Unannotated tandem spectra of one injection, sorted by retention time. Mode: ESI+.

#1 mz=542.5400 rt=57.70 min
over 20%: 285.2974	524.5295
up to 20%: 95.0854	256.2625	257.2661	258.2693	266.2834	267.2868	268.2899	284.2940	286.3005	303.3072	304.3116	506.5180	522.5236	523.5270

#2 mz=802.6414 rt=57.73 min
over 20%: 184.1592	499.5344	661.8220	744.7838	784.8534
up to 20%: 185.0002	471.5013	501.5699	517.5521	603.6910	617.9115	619.8788	741.7670	742.8263	743.8016	759.9053

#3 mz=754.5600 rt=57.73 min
over 20%: 364.4340	365.4268	390.4407	391.4368	392.4299	736.7806
up to 20%: 388.4486	613.8401	695.7233	735.9302

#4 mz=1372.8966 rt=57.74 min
over 20%: 719.2986	787.9091	789.9576	879.9734	1087.0543	1094.9355	1338.4362
up to 20%: 290.2921	382.1489	456.3420	465.4173	538.3138	549.5845	574.0528	586.0592	605.4891	609.9135	629.9188	646.6725	653.3644	744.9323	760.8645	774.8276	789.0012	808.3555	865.1204	891.7147	944.3109	949.3831	1061.1016	1081.7156	1201.4670	1214.5997	1313.4974	1318.5959	1354.5948

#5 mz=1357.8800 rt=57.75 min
over 20%: 748.7263	774.9044	984.4849	1067.0574	1154.1827	1242.5847	1340.2944
up to 20%: 349.2743	428.6642	532.0444	584.8547	606.9067	639.7673	667.9604	720.9650	735.0545	753.7800	769.8578	788.7870	793.1730	820.9705	829.1652	904.0737	955.8853	992.9160	1002.0939	1035.8320	1155.0804	1166.4860	1190.9884	1222.8708	1279.7474	1300.3165	1310.6757	1321.5415	1339.4333

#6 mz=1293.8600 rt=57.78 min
over 20%: 334.6894	350.1171	550.5482	744.8667	761.8667	770.9548	813.2112	842.5902	864.1989	923.9608	966.3633	1003.0302	1006.7014	1119.1450	1146.1194	1159.1123	1182.9248	1246.4781	1249.3859	1257.8810	1267.3801
up to 20%: 387.3524	413.1202	472.1104	538.1104	591.4672	649.8221	777.4473	811.1285	855.0750	941.7042	955.7550	970.6970	1069.6534	1080.7775	1237.5911

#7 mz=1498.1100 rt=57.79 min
over 20%: 184.0729
up to 20%: 94.1162	124.8402	124.9999	185.0766	310.3691	388.3945	491.8621	492.1307	498.7956	603.5092	707.6719	708.3009	745.7945	801.6695	801.7439	872.5134	1160.4813	1192.2291	1234.1442	1269.2615	1297.8745	1309.8586	1368.8727

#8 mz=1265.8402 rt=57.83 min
over 20%: 260.0882	332.1321	386.8554	387.8683	522.6918	632.9817	677.6245	712.0884	873.8379	938.5638	973.1912	975.0714	1060.5023	1063.1508	1153.2841	1208.7057	1247.4628
up to 20%: 512.7725	605.1278	699.8079	759.0979	823.8524	855.6664	870.3859	942.2810	988.3551	1032.4031	1080.0212	1082.8306	1119.8630	1149.0375	1153.9524	1160.2891	1202.8845	1235.2971	1238.3772

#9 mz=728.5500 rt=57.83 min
over 20%: 364.4008	365.3814	390.4170	391.4126	587.7560	709.7686
up to 20%: 337.3702	338.3733	363.4502	366.3816	388.3941	389.4037	392.4175	586.7833	710.7660

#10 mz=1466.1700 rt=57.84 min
over 20%: 720.8773	721.8608	744.8615	745.8826	746.8662
up to 20%: 722.8476	734.9020	735.8890	758.8678	759.9359	760.9336	903.9044	904.9796	927.9916	929.0452	1406.5594	1407.6130

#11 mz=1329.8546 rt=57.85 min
over 20%: 744.8491	745.8468	746.8470	1039.1084
up to 20%: 584.7056	585.9081	612.8004	720.8666	721.8240	760.8722	761.8810	774.8428	1312.2738

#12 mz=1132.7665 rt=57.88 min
over 20%: 628.9001	646.9194	938.8643	971.2024	1014.0210
up to 20%: 348.2725	370.8780	470.5424	519.5150	556.3773	595.4885	610.7715	645.8448	694.2776	738.3986	772.8557	795.0801	810.6189	815.9313	825.8802	927.1899	948.8470	991.9700	1021.0261	1039.2731	1097.1184	1115.2003

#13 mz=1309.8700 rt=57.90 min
over 20%: 744.9811
up to 20%: 431.3848	441.8174	548.8586	566.9062	617.8939	635.8622	746.0011	771.0364	772.0354	815.8976	887.8799	1016.4565	1017.0819	1128.3894	1259.9227	1291.9835

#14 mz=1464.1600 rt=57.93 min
over 20%: 720.8365	744.8339
up to 20%: 718.9067	719.9795	721.5992	734.8716	745.8279	746.8646	758.9214	903.9845	927.9377	1405.5814

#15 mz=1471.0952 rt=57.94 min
over 20%: 587.7439	603.8730	604.8958	605.7371	726.6376	727.8201	728.8947	744.8411	745.8401	746.9207
up to 20%: 486.4878	517.7040	577.8500	579.6831	587.1022	629.8431	630.8134	631.9968	702.9324	718.9330	719.7653	720.9161	721.9492	722.9324	749.3644	750.4567	753.8134	770.8281	772.1346	967.1160	968.3646	969.1023	995.2542	1372.0441	1436.5052	1454.1454

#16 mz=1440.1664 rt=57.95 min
over 20%: 720.8547	721.8457
up to 20%: 734.8817	735.8817	903.9343	905.0012

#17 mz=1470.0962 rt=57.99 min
over 20%: 184.0729	185.0764
up to 20%: 94.0572	106.9070	107.9308	114.0484	163.8652	186.0763	191.8078	358.4222	453.7609	604.5342	705.4272	739.8209	765.3416	872.3082	903.4578	913.0588	1262.5493	1263.0525	1263.4391	1297.5790	1309.2085

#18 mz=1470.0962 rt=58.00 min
over 20%: 603.7422	604.7245	726.8059	727.8463	744.7282	745.8242
up to 20%: 364.4268	365.4529	486.5327	586.8394	605.3695	629.8148	630.8499	718.7786	721.9062	722.8541	723.8743	724.8194	746.9078	748.0338	748.8516	750.0979	750.8994	753.9546	761.9459	771.1033	771.9373	967.0118	968.1591

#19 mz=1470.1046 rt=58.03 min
over 20%: 603.7038	722.7737	726.7348	744.8337	748.9486
up to 20%: 363.3981	364.4037	585.8813	604.6974	629.7676	721.1284	721.9575	723.9045	725.2117	735.9150	736.8648	743.9691	746.8619	747.8763	749.8359	761.8860	932.3097	966.9863	1410.5216

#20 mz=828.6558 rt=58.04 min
over 20%: 184.2094	643.7911	687.8630	770.8323	810.8907
up to 20%: 546.4760	587.7994	603.8586	629.8188	644.6791	707.7085	769.7891	811.8549

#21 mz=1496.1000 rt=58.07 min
over 20%: 629.8167	726.8245	747.8624	748.8859	770.7424
up to 20%: 603.8519	629.0356	720.9138	721.8937	744.8898	746.8947	749.9509	752.8644	762.0595	762.9401	769.1727	775.8820	993.1929

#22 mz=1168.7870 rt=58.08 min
over 20%: 682.9368	790.9320	806.3783	845.1565	869.2019	981.2883	1008.1183	1151.1573
up to 20%: 277.1989	282.7334	338.9553	386.9116	387.8799	401.1747	411.4296	467.0094	473.9838	492.6645	502.6827	561.9156	590.8117	608.6019	617.1901	642.8494	665.1471	707.9821	716.9573	755.3651	786.8135	809.1945	881.6229	1000.7148	1007.2135	1028.4944	1088.9783	1121.4564

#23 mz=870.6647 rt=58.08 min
over 20%: 184.0727	307.2617	309.2780
up to 20%: 104.1070	105.9915	207.0621	364.7033	365.3000	400.3084	693.1622	753.5914

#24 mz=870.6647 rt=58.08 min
over 20%: 685.8422	812.8409
up to 20%: 505.5320	506.6595	614.8150	615.8748	676.9425	684.9309	807.8881	811.0702	852.2914	853.0187

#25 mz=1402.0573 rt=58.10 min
over 20%: 364.4465	676.7963	726.8390	949.1167
up to 20%: 535.7983	585.7001	725.4562	899.1656

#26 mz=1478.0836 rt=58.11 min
over 20%: 726.8031	732.8395	744.9489	746.8882	752.8510
up to 20%: 364.4413	585.6820	611.7654	718.8886	720.9384	734.0859	734.8821	745.8922	749.0941	752.1274	758.9786	760.9689	772.9076	975.0728

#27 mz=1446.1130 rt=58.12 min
over 20%: 603.7799	629.7774	770.7408
up to 20%: 364.4044	577.8148	578.8279	676.7791	702.7695	719.8682	720.9394	743.5347	744.8049	993.1005

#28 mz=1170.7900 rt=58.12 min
over 20%: 533.3521	558.4663	591.7439	609.4496	611.5181	666.0748	684.2024	684.9464	706.0940	726.8878	748.1531	794.1162	847.1074	869.4438	912.4535	927.1433	1009.0894	1026.2864	1029.8975	1034.9712	1111.7354	1112.8029	1153.0013	1153.7084	1154.3907
up to 20%: 389.0829	437.6967	585.8418	617.2789	628.0624	682.9835	828.8610	996.4365	1050.1864	1082.7825	1087.2900

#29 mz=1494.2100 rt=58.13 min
over 20%: 746.8882	747.8411	748.8188
up to 20%: 745.9768	749.8312	760.8398	761.8468	762.9120	929.9165	930.9335	1434.4628

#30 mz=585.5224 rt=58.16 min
over 20%: 530.5601	567.7759	568.7441
up to 20%: 441.6779	455.6794	474.4759	493.7319	494.7450	496.7793	511.6139	512.7165	525.7750	529.4656	531.3185	539.8621	540.8362	549.9216	550.7310	569.7075

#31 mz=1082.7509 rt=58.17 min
over 20%: 578.8555	596.7488	921.0421
up to 20%: 758.8821	920.4005	1065.1279

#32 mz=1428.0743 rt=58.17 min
over 20%: 364.4191	702.8043	726.8158
up to 20%: 363.6992	390.4770	486.5789	561.7328	585.8054	676.6807	684.7861	700.9268	708.8323	725.9708	752.8959	925.0149	949.1493	975.1779

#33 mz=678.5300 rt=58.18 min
over 20%: 314.3902	364.4252	365.4066	366.3896	537.6949	660.7632
up to 20%: 315.3787	393.4399	659.7578	661.7188

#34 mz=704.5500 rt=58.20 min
over 20%: 340.4220	364.4215	365.4210	366.3878	390.4433	391.4282	392.4363	685.7530	686.7771
up to 20%: 313.3812

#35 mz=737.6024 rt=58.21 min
over 20%: 481.5595	540.6315	662.7700
up to 20%: 184.1414	198.2150	316.3362	341.1716	705.8351

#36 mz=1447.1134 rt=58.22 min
over 20%: 603.8076	604.7771	605.8157	629.7701	630.8180	702.7841	704.0063	744.9630	745.8890	746.8184	770.9205	772.0632
up to 20%: 323.3388	364.3743	365.3289	366.2398	391.4236	504.5798	606.4355	631.8313	654.1875	686.0020	704.7828	705.3994	734.8418	768.7638	772.8462	802.5143	968.2487	969.2606	994.1134	995.1361	1252.0936	1268.6504	1307.0925	1429.7749

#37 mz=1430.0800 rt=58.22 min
over 20%: 364.3762	365.4119	702.7311	703.7676	704.7971	726.7510	727.7557	728.7823	927.1161
up to 20%: 340.4177	363.4489	366.3506	390.3728	391.4435	392.4261	439.4356	561.6772	562.7462	585.7393	586.8003	686.1505	708.7385	709.9045	725.8775	752.7121	753.7410	925.9056	949.2393	950.0231	951.0267	976.2662	976.9779	1342.3395

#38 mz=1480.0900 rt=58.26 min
over 20%: 720.8042	726.7562	727.7560	732.8121	734.8929	746.9309	747.9091	752.5885	753.8278	754.8635	760.8601	778.8456	977.1688
up to 20%: 363.4009	364.4380	390.3607	391.4577	586.7668	611.8708	612.8005	613.7202	637.8038	728.9170	733.8651	735.8243	736.8489	744.7961	748.9027	759.7349	762.0045	775.0578	944.0168	950.9878	976.1367	1001.1953	1421.3937

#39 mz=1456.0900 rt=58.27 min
over 20%: 390.4644	702.8809	703.9253	704.8933	752.7499	753.8262	754.7487
up to 20%: 363.8124	394.1869	561.8528	562.8009	611.7916	612.7910	707.8254	721.1307	734.7652	735.8755	737.0427	755.6918	951.4225	952.1882	953.1292	975.2083	976.2336	977.1195	1001.8977	1003.1871

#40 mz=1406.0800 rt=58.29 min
over 20%: 364.3488	702.7867	703.7535	704.7268	927.0426
up to 20%: 365.3835	390.4686	391.4823	561.7986	562.7279	563.6492	684.7739	685.8851	701.6987	926.1063	952.3093	953.0950	1265.3403

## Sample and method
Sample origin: Homo sapiens
MS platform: LTQ Orbitrap Velos
Sample: time: 36 h; material: primary human airway epithelial cells; treatment: icMERS-CoV infection; method: lipidomics LC-MS/MS positive mode, HSS T3 column, LTQ Orbitrap Velos
Data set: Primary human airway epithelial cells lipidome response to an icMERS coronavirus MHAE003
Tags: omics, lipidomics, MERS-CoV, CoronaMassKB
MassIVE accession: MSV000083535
